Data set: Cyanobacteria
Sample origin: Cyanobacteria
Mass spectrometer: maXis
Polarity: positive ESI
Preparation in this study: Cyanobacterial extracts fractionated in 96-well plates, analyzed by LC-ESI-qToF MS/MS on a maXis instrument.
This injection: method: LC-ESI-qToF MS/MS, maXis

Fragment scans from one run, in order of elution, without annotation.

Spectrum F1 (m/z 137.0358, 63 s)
peakList <- data.frame(mass_to_charge = c(97.9946, 99.9930, 106.9983, 107.9852, 108.0136, 108.9903, 109.0112, 109.1009, 110.0075, 115.8964, 116.0041, 117.0019, 119.0254, 125.0102),
  I = c(32.8, 8.4, 100.0, 6.8, 7.0, 7.4, 9.4, 7.3, 10.0, 7.2, 67.4, 13.2, 7.2, 8.0))

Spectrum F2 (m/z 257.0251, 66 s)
peakList <- data.frame(mass_to_charge = c(118.9429, 132.9381, 134.9558, 135.1175, 152.9690, 171.0134, 178.9450, 179.9520, 182.9499, 195.9124, 196.9575, 198.9290, 198.9506, 212.2043),
  I = c(5.6, 14.0, 62.6, 6.3, 10.2, 5.7, 100.0, 7.1, 5.6, 9.9, 30.7, 5.6, 6.3, 6.1))

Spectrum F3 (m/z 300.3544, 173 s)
peakList <- data.frame(mass_to_charge = c(102.8527, 140.1434, 141.1433, 147.0305, 162.9730, 167.0684, 223.1297, 223.9414, 229.0755, 234.0827, 240.9860, 242.0447, 261.0651, 285.1063),
  I = c(33.0, 78.7, 31.9, 31.9, 39.9, 29.8, 34.0, 48.9, 50.5, 29.8, 100.0, 34.0, 31.4, 30.3))

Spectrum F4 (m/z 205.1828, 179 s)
peakList <- data.frame(mass_to_charge = c(134.9790, 144.0542, 149.9695, 152.0552, 154.0688, 157.0368, 162.9721, 163.9788, 166.0452, 168.9927, 178.1188, 180.9875, 189.1242, 193.0243),
  I = c(22.0, 29.0, 14.0, 9.8, 9.8, 8.9, 15.5, 9.4, 16.4, 9.3, 100.0, 11.0, 9.1, 11.3))

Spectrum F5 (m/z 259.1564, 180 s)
peakList <- data.frame(mass_to_charge = c(101.0047, 124.8544, 134.0948, 156.1403, 161.1302, 179.1032, 182.0739, 183.1346, 193.0507, 197.9746, 218.0530, 219.1091, 241.1465, 257.2654),
  I = c(8.7, 8.1, 8.0, 8.0, 8.7, 9.0, 8.4, 100.0, 7.8, 11.3, 8.0, 8.9, 11.5, 13.5))

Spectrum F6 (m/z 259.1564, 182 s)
peakList <- data.frame(mass_to_charge = c(109.1010, 119.0842, 158.0733, 178.9477, 179.1041, 179.9658, 183.1351, 184.1356, 189.1655, 196.9575, 219.1180, 235.0857, 257.0154, 257.1141),
  I = c(5.1, 7.9, 4.6, 10.4, 6.7, 13.1, 100.0, 5.8, 6.0, 7.0, 4.6, 4.9, 4.6, 5.4))

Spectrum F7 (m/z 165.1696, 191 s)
peakList <- data.frame(mass_to_charge = c(95.0500, 107.0851, 109.0671, 119.0054, 124.9909, 127.0425, 127.0582, 132.0587, 134.9786, 144.0623, 147.1155, 153.0576, 153.1266, 162.9764),
  I = c(100.0, 68.6, 58.4, 43.8, 38.7, 48.9, 48.2, 40.9, 73.0, 41.6, 74.4, 47.4, 41.6, 73.0))

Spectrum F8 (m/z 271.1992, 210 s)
peakList <- data.frame(mass_to_charge = c(120.0196, 125.0945, 140.1383, 165.0608, 179.0392, 181.9987, 183.0740, 186.9250, 191.1902, 206.1984, 231.1756, 237.1585, 241.0598, 269.2035),
  I = c(61.0, 57.1, 100.0, 54.3, 59.1, 52.4, 56.2, 61.0, 52.4, 56.2, 70.5, 56.2, 54.3, 83.8))

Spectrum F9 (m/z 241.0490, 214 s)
peakList <- data.frame(mass_to_charge = c(150.9749, 152.9518, 162.9724, 164.0525, 165.0761, 168.8219, 177.0850, 180.9838, 196.9192, 200.0898, 203.1040, 219.0838, 220.9446, 239.1668),
  I = c(4.2, 4.7, 100.0, 4.2, 5.4, 4.7, 4.4, 36.9, 4.3, 4.2, 5.9, 4.3, 4.3, 10.8))

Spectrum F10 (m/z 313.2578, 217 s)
peakList <- data.frame(mass_to_charge = c(123.1172, 134.9786, 135.0850, 142.0818, 149.1382, 205.0741, 219.1442, 245.0863, 246.0467, 255.1461, 259.1088, 272.3018, 273.1472, 303.1355),
  I = c(76.6, 86.0, 78.1, 76.6, 95.3, 86.0, 82.8, 100.0, 78.1, 87.5, 78.1, 86.0, 100.0, 81.2))

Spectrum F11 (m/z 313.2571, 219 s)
peakList <- data.frame(mass_to_charge = c(84.9603, 107.9656, 158.0766, 164.8435, 199.0012, 199.0835, 227.1393, 233.1521, 235.1372, 246.0716, 273.1430, 276.1007, 311.1668, 311.2996),
  I = c(66.7, 73.6, 77.8, 65.3, 69.4, 83.3, 73.6, 84.7, 66.7, 66.7, 88.9, 70.8, 98.6, 100.0))

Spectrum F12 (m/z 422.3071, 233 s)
peakList <- data.frame(mass_to_charge = c(152.0562, 164.0525, 178.0665, 179.0775, 250.0898, 252.1103, 253.0874, 288.9162, 343.1624, 345.1763, 372.1577, 390.1803, 404.1868, 408.2293),
  I = c(33.0, 23.2, 43.5, 46.4, 100.0, 25.7, 27.9, 23.2, 21.7, 33.7, 24.6, 24.3, 68.5, 22.1))
